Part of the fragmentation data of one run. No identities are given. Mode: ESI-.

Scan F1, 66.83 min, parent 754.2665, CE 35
++++ (>50%): 710.2024	736.1080 | +++ (15-50%): 276.0997	320.0701	636.2448	692.4185 | ++ (4-15%): 240.1415	496.1700	592.4221	610.4153

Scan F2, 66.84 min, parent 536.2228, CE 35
++++ (>50%): 308.1262	500.2803 | +++ (15-50%): 254.1546	290.1445	448.0487	482.5334	492.4573	498.1248	514.9578	517.5838

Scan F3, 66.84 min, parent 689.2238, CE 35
++++ (>50%): 308.1557	448.5114	657.4750	671.2191 | +++ (15-50%): 365.3177	525.7807	555.0054	626.7243	643.1935	653.6342

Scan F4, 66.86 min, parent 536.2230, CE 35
++++ (>50%): 254.1414	308.2288 | +++ (15-50%): 289.8469	360.2538	384.1985	454.2745	482.3348	492.5174	500.1793	517.7239

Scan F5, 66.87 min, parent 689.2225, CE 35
++++ (>50%): 308.2275 | +++ (15-50%): 254.1935	433.3075	581.2625	622.3784	627.3694	643.4987	645.3117	653.6630	671.1761

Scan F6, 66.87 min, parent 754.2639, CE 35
++++ (>50%): 710.4789	736.2787 | +++ (15-50%): 240.0951	276.1346	496.2338	592.5361	636.2968	692.3405	709.8743 | ++ (4-15%): 674.3547

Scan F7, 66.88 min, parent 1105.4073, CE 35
++++ (>50%): 909.3002 | +++ (15-50%): 891.3596	1057.4790	1087.3739 | ++ (4-15%): 713.2878	767.5374	861.5681	963.3055	1069.3986 | + (<4%): 881.4078

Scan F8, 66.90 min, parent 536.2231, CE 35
++++ (>50%): 254.0819	290.1425	308.0969 | +++ (15-50%): 179.1536	456.4091	492.3386	500.3796	518.4234 | ++ (4-15%): 161.9889	384.2756

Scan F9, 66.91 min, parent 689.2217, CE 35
++++ (>50%): 308.1086	643.4324	671.1606 | +++ (15-50%): 254.0633	289.2186	289.9686	415.1173	532.2264	642.5926	652.1307

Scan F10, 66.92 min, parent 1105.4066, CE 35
++++ (>50%): 909.3257 | +++ (15-50%): 861.4232	891.4504	1057.3016	1087.2595 | ++ (4-15%): 713.4891	733.0972	767.3378	911.3854	963.3149

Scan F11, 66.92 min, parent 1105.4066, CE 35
++++ (>50%): 909.3384	910.3713	1088.4241 | +++ (15-50%): 892.5101 | ++ (4-15%): 861.4708	862.5177	891.3951	963.2029	1058.3978	1087.1273

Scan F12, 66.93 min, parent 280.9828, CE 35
++++ (>50%): 237.1003	263.2212 | +++ (15-50%): 193.0895	223.1809	235.0584	265.2986 | ++ (4-15%): 188.9788	205.2191	217.9482	261.1699

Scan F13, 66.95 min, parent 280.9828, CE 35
++++ (>50%): 235.0115	237.0585	263.1771	265.2336 | +++ (15-50%): 219.2353	252.8790 | ++ (4-15%): 130.9596	211.0614	217.0783	239.2457

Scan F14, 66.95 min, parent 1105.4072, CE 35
++++ (>50%): 909.3573	910.2894 | +++ (15-50%): 891.3420	892.3613	964.3767	1058.3765	1087.3375	1088.3623 | ++ (4-15%): 963.2024	1057.3970

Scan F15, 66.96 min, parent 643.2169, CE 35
++++ (>50%): 523.1248 | +++ (15-50%): 327.1615	461.2618 | ++ (4-15%): 233.1439	341.3363	371.0128	479.1996	491.3781	522.4006	547.4037

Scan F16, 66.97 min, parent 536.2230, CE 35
++++ (>50%): 254.1723	290.0881	309.1538	423.4423	491.4831	501.3964	505.3891	518.8875	519.5627 | +++ (15-50%): 308.1245

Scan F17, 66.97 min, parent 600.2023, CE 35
++++ (>50%): 308.1079 | ++ (4-15%): 254.1887	271.9532	563.8201 | + (<4%): 289.3160	290.2159	582.7204

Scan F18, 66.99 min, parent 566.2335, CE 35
++++ (>50%): 306.1309	308.2545 | +++ (15-50%): 272.2587	324.0511	470.5735	516.5112	547.5942	548.3870 | ++ (4-15%): 344.2941	399.3646

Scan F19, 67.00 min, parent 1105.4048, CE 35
++++ (>50%): 909.4071	910.3687 | +++ (15-50%): 862.3781	892.4338	964.3394	1058.5181	1087.3025	1088.4436 | ++ (4-15%): 891.3209	963.2676

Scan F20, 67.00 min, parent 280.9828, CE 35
++++ (>50%): 237.1595	263.1007 | +++ (15-50%): 235.0147	265.0507 | ++ (4-15%): 130.8600	151.0661	221.0473	253.0371	261.1494	265.7975

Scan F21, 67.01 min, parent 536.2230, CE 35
++++ (>50%): 501.2310	519.2521 | +++ (15-50%): 185.0820	290.2127	309.3148	433.0319	491.2750	493.3986	499.3462	505.3550

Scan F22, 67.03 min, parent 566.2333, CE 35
++++ (>50%): 306.1535	308.1371 | +++ (15-50%): 272.1970	324.0936	548.3185 | ++ (4-15%): 254.1487	445.2110	469.3001	470.3584	520.5552

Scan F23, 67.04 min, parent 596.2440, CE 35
++++ (>50%): 272.1590	323.2095 | +++ (15-50%): 254.1322	578.3699 | ++ (4-15%): 551.4062	552.4243	577.7546 | + (<4%): 308.2091	516.2220	520.3260

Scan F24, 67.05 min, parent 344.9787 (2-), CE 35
++++ (>50%): 281.0029 | ++ (4-15%): 327.2506

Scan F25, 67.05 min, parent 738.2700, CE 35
++++ (>50%): 562.2922	662.3292	694.3467	720.3406 | ++ (4-15%): 576.3765 | + (<4%): 376.1934	436.2010	544.2159	676.3151	706.2064

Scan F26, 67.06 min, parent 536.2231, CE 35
++++ (>50%): 309.1498	501.2267 | +++ (15-50%): 254.1948	291.1371	308.2722	357.4116	457.3680	493.2042	495.3403	519.1649

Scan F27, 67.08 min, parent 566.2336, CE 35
++++ (>50%): 306.0977	308.1516 | +++ (15-50%): 272.1593	323.9965	470.4484	522.4819	548.4501 | ++ (4-15%): 288.0576	293.3365	521.6901

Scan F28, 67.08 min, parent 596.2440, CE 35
++++ (>50%): 272.1801	323.1872 | +++ (15-50%): 254.0512	578.3338 | ++ (4-15%): 210.0789	552.4144	577.6537 | + (<4%): 291.1739	293.3271	308.0829

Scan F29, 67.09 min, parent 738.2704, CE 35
++++ (>50%): 562.3489	662.3209	694.3906	720.2859 | ++ (4-15%): 576.3505	602.3743 | + (<4%): 544.3114	692.1906	693.7320	706.2263

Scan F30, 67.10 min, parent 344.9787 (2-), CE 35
++++ (>50%): 281.0292 | ++ (4-15%): 327.1754

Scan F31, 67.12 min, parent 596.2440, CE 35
++++ (>50%): 272.1754	323.1650 | +++ (15-50%): 578.1942 | ++ (4-15%): 179.0262	254.1845	552.2307 | + (<4%): 210.1797	291.1924	467.1072	520.3141

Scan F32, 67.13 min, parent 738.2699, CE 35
++++ (>50%): 562.2087	662.3035	694.3907	720.2991 | +++ (15-50%): 576.3002 | ++ (4-15%): 544.2322	602.2871 | + (<4%): 526.3811	604.1099	706.0173

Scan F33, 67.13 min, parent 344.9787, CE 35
++++ (>50%): 280.9887 | ++ (4-15%): 327.2801

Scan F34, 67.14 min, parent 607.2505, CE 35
++++ (>50%): 401.1771 | +++ (15-50%): 563.1517	589.3754 | ++ (4-15%): 269.1284	385.4400	471.2171	526.2717	565.2944	569.6585	588.5934

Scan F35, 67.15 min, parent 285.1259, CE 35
++++ (>50%): 267.0897 | +++ (15-50%): 241.2151	269.3327 | ++ (4-15%): 223.2268	239.2097	242.2156	268.0373 | + (<4%): 224.9896	249.2178	256.8616

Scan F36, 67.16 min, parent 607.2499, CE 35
++++ (>50%): 401.2460 | ++ (4-15%): 269.0468	489.3456	545.3135	561.3047	562.7947	563.5014	565.2364	588.1983	589.6518

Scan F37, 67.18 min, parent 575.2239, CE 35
++++ (>50%): 401.3292 | +++ (15-50%): 457.2672 | ++ (4-15%): 413.3416	439.2053	487.2474	513.3781	531.3345	557.4223 | + (<4%): 453.3207	471.5198

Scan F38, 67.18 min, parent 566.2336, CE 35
++++ (>50%): 309.2085	523.2724 | +++ (15-50%): 306.0316	307.0909	308.0515	324.1309	471.4835	521.3057	549.2607	549.8622

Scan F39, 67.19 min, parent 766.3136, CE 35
++++ (>50%): 524.2137	722.4111 | +++ (15-50%): 506.2736 | ++ (4-15%): 290.0753	395.1851	470.3286	476.3044	488.2795	704.3684	748.2236

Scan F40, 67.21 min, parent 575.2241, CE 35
++++ (>50%): 401.3123 | +++ (15-50%): 457.2814 | ++ (4-15%): 256.9391	413.3895	439.1205	557.3577 | + (<4%): 199.2269	383.4310	395.2372	531.4295

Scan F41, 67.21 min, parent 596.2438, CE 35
++++ (>50%): 272.1584	323.1584 | +++ (15-50%): 254.0874	273.1813	324.2664	578.1235 | ++ (4-15%): 579.0483 | + (<4%): 179.1402	209.9773	255.0940

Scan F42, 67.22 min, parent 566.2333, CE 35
++++ (>50%): 523.3179 | +++ (15-50%): 306.0871	308.2372	531.0375	549.3495 | ++ (4-15%): 272.1328	307.0623	471.3275	481.5078	505.4720

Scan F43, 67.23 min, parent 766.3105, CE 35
++++ (>50%): 524.2974 | +++ (15-50%): 506.2772	722.4264 | ++ (4-15%): 290.0950	470.3168	476.3673	488.3209	748.4774 | + (<4%): 377.1666	747.8593

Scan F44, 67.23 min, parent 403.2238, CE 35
++++ (>50%): 359.2926 | ++ (4-15%): 357.2720 | + (<4%): 205.1962	257.2060	274.2161	339.3717	385.3504

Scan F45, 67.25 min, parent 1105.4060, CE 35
++++ (>50%): 909.3441 | +++ (15-50%): 1057.4011	1087.3522 | ++ (4-15%): 713.2501	861.4542	881.3652	891.3794	963.4269	1039.4744	1069.3899

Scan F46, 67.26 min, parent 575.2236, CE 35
++++ (>50%): 401.2153	457.2754 | ++ (4-15%): 413.2880	439.4255	484.4995	513.1686	531.2952	539.2467	552.1285 | + (<4%): 527.1992

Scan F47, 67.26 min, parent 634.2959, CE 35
++++ (>50%): 272.1032 | +++ (15-50%): 254.1385	361.2606 | ++ (4-15%): 210.0041 | + (<4%): 178.9660

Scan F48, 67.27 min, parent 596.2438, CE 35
++++ (>50%): 272.1268	323.2311	324.3257 | +++ (15-50%): 273.1871	578.2606	579.2361 | ++ (4-15%): 254.1143	255.1583	553.2385 | + (<4%): 210.2063

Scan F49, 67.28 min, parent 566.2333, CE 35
++++ (>50%): 523.2545	549.2363 | +++ (15-50%): 306.0557	307.0794	308.0927	309.0822	471.4281	487.4048	519.7020	520.9669

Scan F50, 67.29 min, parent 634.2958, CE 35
++++ (>50%): 272.1026 | +++ (15-50%): 254.1512	361.3570 | ++ (4-15%): 210.0431 | + (<4%): 179.0792	308.2564

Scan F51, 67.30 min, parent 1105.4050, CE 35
++++ (>50%): 909.3722	1057.3975	1087.3031 | +++ (15-50%): 963.2771 | ++ (4-15%): 713.3132	861.4557	891.3984	911.4041	929.4008	1069.5247

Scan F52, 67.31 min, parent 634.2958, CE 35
++++ (>50%): 272.0648 | +++ (15-50%): 254.1505	273.1578	361.2330 | ++ (4-15%): 210.1068	255.1801	362.3147 | + (<4%): 178.9194	211.1251	506.0145

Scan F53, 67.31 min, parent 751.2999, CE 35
++++ (>50%): 509.2441 | ++ (4-15%): 380.2908	473.3087	491.2679	707.4226	733.2880 | + (<4%): 257.1338	344.1621	455.3397	622.3128

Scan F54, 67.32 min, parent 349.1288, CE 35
++++ (>50%): 98.9299	187.0619	201.0143	304.7184	330.2425	331.3538 | +++ (15-50%): 205.1078	257.2994	303.2006	319.2772

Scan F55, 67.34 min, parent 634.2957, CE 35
++++ (>50%): 272.1096 | +++ (15-50%): 254.0478	361.2814 | ++ (4-15%): 210.0750	308.1000 | + (<4%): 179.0662	505.2747

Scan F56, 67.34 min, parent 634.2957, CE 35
++++ (>50%): 272.1254 | +++ (15-50%): 254.0886	273.1083	361.3194 | ++ (4-15%): 255.1672	362.3349 | + (<4%): 179.0640	210.0670	308.0960

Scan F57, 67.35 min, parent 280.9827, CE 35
++++ (>50%): 235.0182	237.1199	263.2227	265.0943 | ++ (4-15%): 112.8993	152.0023	193.0161	205.1175	207.1430	217.9200

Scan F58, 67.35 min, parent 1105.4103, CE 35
++++ (>50%): 909.3383	1057.4272	1087.2908 | +++ (15-50%): 963.3269	1069.5255 | ++ (4-15%): 861.5183	891.2671	923.3214	929.3425	1039.3284

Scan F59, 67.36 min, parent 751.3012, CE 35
++++ (>50%): 509.3156 | ++ (4-15%): 257.0672	380.1776	455.3137	491.3058	707.3592 | + (<4%): 344.2255	473.2619	622.3148	704.9666

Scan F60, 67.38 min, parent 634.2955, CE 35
++++ (>50%): 272.1062 | +++ (15-50%): 254.1418	273.1314	361.2374 | ++ (4-15%): 210.1337	362.4078 | + (<4%): 255.2321	308.2029

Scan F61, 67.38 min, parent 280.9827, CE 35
++++ (>50%): 234.9395	237.1613	263.1550	265.0559 | +++ (15-50%): 239.1851 | ++ (4-15%): 143.1723	219.9674	240.8940	243.2201	253.0522

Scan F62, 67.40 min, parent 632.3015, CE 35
++++ (>50%): 272.0552 | +++ (15-50%): 253.9612	359.3247 | ++ (4-15%): 178.9210	210.0480	622.8737 | + (<4%): 306.3432	503.2609	571.4476

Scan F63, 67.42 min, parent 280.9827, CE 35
++++ (>50%): 235.0736	237.2567	263.0821	265.0462 | +++ (15-50%): 238.9366	241.2712	252.8358 | ++ (4-15%): 188.9534	219.2250	221.1808

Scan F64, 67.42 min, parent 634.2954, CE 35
++++ (>50%): 272.1030	273.1082 | +++ (15-50%): 254.0829	256.1529	274.0596	361.1697	362.3668	363.3001 | ++ (4-15%): 210.0874	255.1355

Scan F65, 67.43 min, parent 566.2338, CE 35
++++ (>50%): 308.1058 | +++ (15-50%): 272.3391	306.2989	504.9363	548.3944 | ++ (4-15%): 234.8831	282.9355	516.2171	522.0268	530.1877

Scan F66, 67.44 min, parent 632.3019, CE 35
++++ (>50%): 272.1836 | ++ (4-15%): 254.0071	306.0125	359.2686	474.3281 | + (<4%): 210.2507	409.1966	574.9954	614.2403

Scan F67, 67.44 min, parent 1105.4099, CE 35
++++ (>50%): 1058.4531	1088.4727 | +++ (15-50%): 910.4193	964.3318	1057.4944	1070.4296	1087.5588 | ++ (4-15%): 909.4830	963.4425	1040.3088

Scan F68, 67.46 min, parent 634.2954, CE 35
++++ (>50%): 272.0800	273.1353 | +++ (15-50%): 254.0435	255.1922	256.1804	274.1651	361.4061	362.2975	363.3320 | ++ (4-15%): 210.0966

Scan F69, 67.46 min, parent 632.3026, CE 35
++++ (>50%): 272.1460 | +++ (15-50%): 254.1671 | ++ (4-15%): 273.3375	359.3729	588.2077 | + (<4%): 596.4912	599.4874

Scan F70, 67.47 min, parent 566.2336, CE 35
++++ (>50%): 308.1392 | +++ (15-50%): 254.0176	306.2039	424.9718	470.4161	502.7902	522.4114	529.6597	537.8648	548.0357

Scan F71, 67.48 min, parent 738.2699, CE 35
++++ (>50%): 562.2922	662.2936	694.2521	720.3056 | +++ (15-50%): 576.2799	706.2361 | ++ (4-15%): 544.3262 | + (<4%): 436.2939	602.2435

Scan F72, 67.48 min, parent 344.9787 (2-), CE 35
++++ (>50%): 281.0186 | ++ (4-15%): 327.3027

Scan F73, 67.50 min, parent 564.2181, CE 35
++++ (>50%): 269.1623	270.1196 | +++ (15-50%): 432.2647	520.2308	528.3447	546.2657 | ++ (4-15%): 312.2167	326.3903	431.3595	444.3242

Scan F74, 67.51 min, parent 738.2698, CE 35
++++ (>50%): 562.2904	662.3334	694.3311	720.4001 | +++ (15-50%): 706.2099 | ++ (4-15%): 544.3942	576.3542 | + (<4%): 436.3890	604.4286

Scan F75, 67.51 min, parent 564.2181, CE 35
++++ (>50%): 308.1484 | +++ (15-50%): 272.2699	306.2637	324.0128	470.4615	486.5206	522.4561	548.5273 | ++ (4-15%): 519.8304	538.3160

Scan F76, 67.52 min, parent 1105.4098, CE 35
++++ (>50%): 1057.3794	1058.3706	1087.3735	1088.4326 | +++ (15-50%): 909.3356	910.3990	963.3600	964.4424	1070.5134 | ++ (4-15%): 1040.3767

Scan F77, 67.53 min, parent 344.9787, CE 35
++++ (>50%): 281.0932 | ++ (4-15%): 327.2247 | + (<4%): 300.9813

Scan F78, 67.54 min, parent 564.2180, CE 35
++++ (>50%): 270.1312 | +++ (15-50%): 269.0211	432.2147	520.3550	546.2202 | ++ (4-15%): 466.2191	484.2578	510.1864	528.2977	547.0198

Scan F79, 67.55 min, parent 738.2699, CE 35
++++ (>50%): 562.3429	662.2639	694.3020	720.3015 | +++ (15-50%): 576.2658	706.2755 | + (<4%): 544.2949

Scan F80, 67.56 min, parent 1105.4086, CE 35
++++ (>50%): 1058.3699	1088.4088 | +++ (15-50%): 910.4213	963.4196	1057.3823	1070.4053	1087.5059 | ++ (4-15%): 909.3521	964.2521	1040.4550

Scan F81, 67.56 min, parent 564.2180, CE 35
++++ (>50%): 469.4186	521.2120	547.3378 | +++ (15-50%): 217.0782	269.1235	270.2278	271.3144	433.3634 | ++ (4-15%): 234.9908	451.2147

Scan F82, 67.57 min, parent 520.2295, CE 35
++++ (>50%): 484.2751 | ++ (4-15%): 397.3682	409.3132	440.2695	441.3174	466.4673	502.2464 | + (<4%): 358.3273	445.1599	476.4647

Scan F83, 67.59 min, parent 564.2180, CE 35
++++ (>50%): 269.0458	270.0416	520.2680 | +++ (15-50%): 432.1701	484.2406	546.1978 | ++ (4-15%): 438.0602	466.4621	510.2983	528.1895

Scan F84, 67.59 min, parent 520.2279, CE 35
++++ (>50%): 484.2647 | ++ (4-15%): 441.3674	466.3148 | + (<4%): 358.3319	394.3347	397.4346	409.2899	440.3711	476.4367	502.3674

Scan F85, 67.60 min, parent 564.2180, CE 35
++++ (>50%): 469.3101	521.2731 | +++ (15-50%): 234.9133	269.1230	270.0989	432.0701	485.3991	547.3688 | ++ (4-15%): 308.0046	527.5574

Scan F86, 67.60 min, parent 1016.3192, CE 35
++++ (>50%): 774.3767 | +++ (15-50%): 756.3156	773.6110	972.4467 | ++ (4-15%): 720.2396	738.2678	755.6813	971.6152	997.7964	998.4457

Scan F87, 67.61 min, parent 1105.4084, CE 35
++++ (>50%): 1059.3604	1089.2515 | +++ (15-50%): 911.4160	965.4645	1058.6125 | ++ (4-15%): 863.4720	893.4132	910.3385	1041.5334	1071.4224

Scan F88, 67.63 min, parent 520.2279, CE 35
++++ (>50%): 484.2773 | ++ (4-15%): 397.4808	409.3533	440.3491	441.3115 | + (<4%): 358.1531	365.3019	445.2950	466.3777	502.4272

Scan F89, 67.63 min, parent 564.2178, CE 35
++++ (>50%): 521.2031 | +++ (15-50%): 469.4091	547.3549 | ++ (4-15%): 270.1601	271.1176	511.2604	519.3543	527.2151	529.1547	545.4440

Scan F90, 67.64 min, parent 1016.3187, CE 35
++++ (>50%): 774.2378 | +++ (15-50%): 756.1863	972.4279	998.4319 | ++ (4-15%): 645.2096	720.1603	738.3305	772.2365	773.5352 | + (<4%): 980.2932

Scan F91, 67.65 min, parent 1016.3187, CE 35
++++ (>50%): 774.2115	775.1860 | +++ (15-50%): 756.4444	757.2662	973.5125	999.3357 | ++ (4-15%): 645.2071	721.2819	738.3527	972.7086

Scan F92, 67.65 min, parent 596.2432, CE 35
++++ (>50%): 241.1956	310.1387 | +++ (15-50%): 272.2325	323.0932	336.1404	346.1138	354.0706	519.9843	552.3144	578.3795

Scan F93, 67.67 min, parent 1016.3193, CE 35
++++ (>50%): 774.2503 | +++ (15-50%): 756.2585	972.3702 | ++ (4-15%): 645.3004	720.3425	738.1537	772.2415	773.4595	998.3411 | + (<4%): 609.1914

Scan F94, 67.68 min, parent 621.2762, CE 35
++++ (>50%): 361.2488	379.1800	577.2602 | +++ (15-50%): 325.1464 | ++ (4-15%): 198.1860	307.2286	343.1181	541.4203	585.3575	603.4548

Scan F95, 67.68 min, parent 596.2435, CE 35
++++ (>50%): 241.1099	310.1788 | +++ (15-50%): 323.2961	346.2396	354.0815	520.2807	534.2708	552.3779	578.4016 | ++ (4-15%): 336.2192

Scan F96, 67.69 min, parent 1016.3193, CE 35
++++ (>50%): 774.2240	775.2422 | +++ (15-50%): 756.2211	972.3948	973.4456 | ++ (4-15%): 720.2944	738.2189	739.2682	757.1982	998.4142

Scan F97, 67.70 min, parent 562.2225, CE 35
++++ (>50%): 269.0897 | +++ (15-50%): 500.4690	518.2299	544.3661 | ++ (4-15%): 356.4231	431.4473	440.0737	475.2438	482.5154	526.3082

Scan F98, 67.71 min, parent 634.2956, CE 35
++++ (>50%): 272.0564 | +++ (15-50%): 254.1590	361.2533 | ++ (4-15%): 210.1475 | + (<4%): 179.0535	307.9620

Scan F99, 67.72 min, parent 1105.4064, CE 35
++++ (>50%): 1057.4197	1087.3313 | +++ (15-50%): 909.3445	963.4158	1069.4978 | ++ (4-15%): 713.4045	725.4406	861.3069	891.3835	1039.4182

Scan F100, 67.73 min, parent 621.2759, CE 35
++++ (>50%): 325.2166	361.2349	379.2306	577.3987 | +++ (15-50%): 585.4163	603.3504 | ++ (4-15%): 343.1476	387.0409	455.3965	575.2986

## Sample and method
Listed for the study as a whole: Petroselinum crispum, blank sample
Instrument: LTQ-FT (Thermo Fisher Scientific)
Sample: tissue: root; cultivar: Paramount; treatment: cultivation shelf grown, 34S labeled; organism: Petroselinum crispum
Project: LC-MS analysis of parsley
